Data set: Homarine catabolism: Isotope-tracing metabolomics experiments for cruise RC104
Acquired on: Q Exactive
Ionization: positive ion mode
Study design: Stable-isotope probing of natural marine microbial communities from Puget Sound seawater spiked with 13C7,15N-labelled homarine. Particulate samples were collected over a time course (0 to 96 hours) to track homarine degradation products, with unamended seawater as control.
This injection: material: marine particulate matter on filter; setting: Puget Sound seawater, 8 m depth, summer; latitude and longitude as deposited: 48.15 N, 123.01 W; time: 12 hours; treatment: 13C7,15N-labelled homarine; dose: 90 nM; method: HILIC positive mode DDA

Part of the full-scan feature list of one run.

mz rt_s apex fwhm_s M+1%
164.035 413 2.0e4 23 -
180.952 413 1.8e4 19 -
124.041 413 7.4e3 19 -
164.136 414 1.3e4 77 -
213.094 414 7.7e3 16 -
210.134 416 1.7e4 24 -
84.045 416 8.7e3 29 -
188.958 416 7.6e3 52 -
138.043 417 3.9e4 23 -
165.076 417 1.2e4 24 -
225.207 419 5.1e4 119 -
175.002 419 1.2e4 20 -
140.050 419 8.4e3 23 -
162.076 420 6.8e4 33 -
159.028 422 5.1e4 23 -
150.077 423 4.5e4 21 -
230.059 423 1.6e4 23 -
195.123 423 1.1e4 20 -
174.185 423 7.2e3 34 -
132.066 423 7.1e3 28 -
176.128 425 1.4e4 27 -
139.073 426 5.7e4 21 -
157.083 426 3.5e4 20 -
172.097 426 1.3e4 82 -
216.096 426 9.3e3 41 -
128.107 426 6.8e3 20 -
250.080 428 1.4e4 23 -
96.045 428 7.1e3 14 -
228.098 429 6.4e4 23 14
196.064 429 1.5e4 20 -
162.112 430 1.8e4 13 -
83.056 430 1.5e4 10 -
124.041 430 1.3e4 26 -
205.008 430 7.4e3 14 -
141.955 430 7.0e3 30 -
86.084 432 3.4e4 83 -
80.948 432 7.9e3 13 -
224.071 432 7.1e3 10 -
186.113 432 6.8e3 38 -
178.123 433 2.1e4 31 -
76.081 433 1.6e4 17 -
213.094 433 9.8e3 38 -
341.037 433 8.7e3 71 -
71.069 433 7.1e3 34 -
188.026 435 9.5e3 50 -
226.211 435 8.3e3 52 -
352.259 435 7.8e3 41 -
129.139 435 7.0e3 10 -
109.076 436 4.9e4 22 -
223.097 436 1.2e4 36 -
195.122 436 1.1e4 18 -
136.950 436 7.8e3 24 -
131.118 437 1.7e4 88 -
104.107 437 1.6e4 25 -
219.170 437 1.0e4 19 -
340.155 437 9.4e3 18 -
87.056 437 8.1e3 57 -
361.160 439 4.7e4 25 -
85.051 439 1.3e4 23 -
185.067 439 1.2e4 19 -
89.080 439 1.1e4 59 -
168.069 439 8.5e3 50 -
147.080 439 7.1e3 35 -
162.112 440 2.2e4 10 -
76.088 440 1.1e4 19 -
125.071 440 1.1e4 78 -
163.933 440 8.5e3 44 -
393.137 440 8.4e3 14 -
128.070 442 4.4e4 12 -
124.041 442 1.9e4 21 -
76.071 442 1.8e4 11 -
160.901 442 1.4e4 38 -
269.113 442 1.3e4 22 -
246.110 442 1.3e4 19 -
301.139 442 1.3e4 43 -
148.034 442 1.2e4 29 -
228.232 442 8.9e3 66 -
207.170 442 8.0e3 10 -
93.034 442 8.0e3 15 -
63.064 442 6.7e3 8 -
98.985 443 3.3e4 34 -
229.122 443 3.1e4 18 -
226.107 443 2.0e4 24 -
241.082 443 1.8e4 10 -
110.072 443 1.4e4 74 -
131.082 443 1.4e4 41 -
216.096 443 1.3e4 18 -
286.392 443 1.1e4 12 -
283.905 443 9.6e3 15 -
178.903 443 9.3e3 11 -
186.060 443 8.4e3 15 -
131.162 443 8.0e3 10 -
273.126 443 7.7e3 12 -
227.139 443 7.4e3 55 -
229.191 443 6.8e3 27 -
251.103 444 3.3e4 24 -
270.121 444 3.1e4 18 -
223.034 444 2.3e4 18 -
208.097 444 2.1e4 22 -
245.016 444 1.6e4 20 -
